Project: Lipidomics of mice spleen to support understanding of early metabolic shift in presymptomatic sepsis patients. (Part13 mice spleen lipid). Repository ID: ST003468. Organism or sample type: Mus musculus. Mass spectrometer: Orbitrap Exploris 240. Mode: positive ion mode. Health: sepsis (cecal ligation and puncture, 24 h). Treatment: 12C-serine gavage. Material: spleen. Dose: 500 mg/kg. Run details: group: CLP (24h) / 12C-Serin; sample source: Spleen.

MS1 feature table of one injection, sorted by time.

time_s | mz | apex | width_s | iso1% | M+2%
802 | 808.151 | 4.5e5 | 6 | - | -
802 | 962.316 | 4.4e5 | 7 | - | -
802 | 824.731 | 4.4e5 | 3 | - | -
802 | 570.547 | 4.2e5 | 3 | - | -
802 | 834.116 | 4.0e5 | 11 | - | -
802 | 782.131 | 4.0e5 | 3 | - | -
802 | 769.124 | 3.9e5 | 4 | - | -
802 | 881.266 | 3.5e5 | 5 | - | -
802 | 1169.364 | 3.4e5 | 5 | - | -
802 | 812.100 | 3.3e5 | 8 | - | -
802 | 811.266 | 3.3e5 | 3 | - | -
802 | 824.162 | 2.3e5 | 3 | - | -
802 | 624.641 | 2.1e5 | 3 | - | -
802 | 565.567 | 1.4e6 | 9 | 41 | -
802 | 985.730 | 5.5e5 | 4 | - | -
802 | 775.574 | 5.2e5 | 8 | - | -
802 | 962.716 | 5.0e5 | 5 | - | -
802 | 822.717 | 5.0e5 | 5 | - | -
802 | 793.587 | 4.9e5 | 8 | - | -
802 | 803.094 | 4.4e5 | 6 | - | -
802 | 807.928 | 4.1e5 | 3 | - | -
802 | 814.776 | 4.1e5 | 5 | - | -
802 | 973.924 | 3.5e5 | 5 | - | -
802 | 1212.895 | 2.9e5 | 7 | - | -
802 | 996.942 | 2.6e5 | 5 | - | -
802 | 939.693 | 2.4e5 | 3 | - | -
803 | 638.656 | 1.3e6 | 8 | 50 | -
803 | 802.631 | 7.6e5 | 7 | 47 | -
803 | 1198.217 | 5.9e5 | 22 | - | -
803 | 835.617 | 5.6e5 | 9 | - | -
803 | 997.140 | 5.3e5 | 4 | - | -
803 | 824.277 | 5.1e5 | 6 | - | -
803 | 852.251 | 4.9e5 | 8 | - | -
803 | 765.901 | 4.9e5 | 6 | - | -
803 | 892.298 | 4.3e5 | 3 | - | -
803 | 1241.918 | 4.0e5 | 5 | - | -
803 | 962.515 | 3.8e5 | 8 | - | -
803 | 833.612 | 3.8e5 | 7 | 117 | -
803 | 1008.950 | 3.5e5 | 5 | - | -
803 | 828.651 | 3.0e5 | 6 | - | -
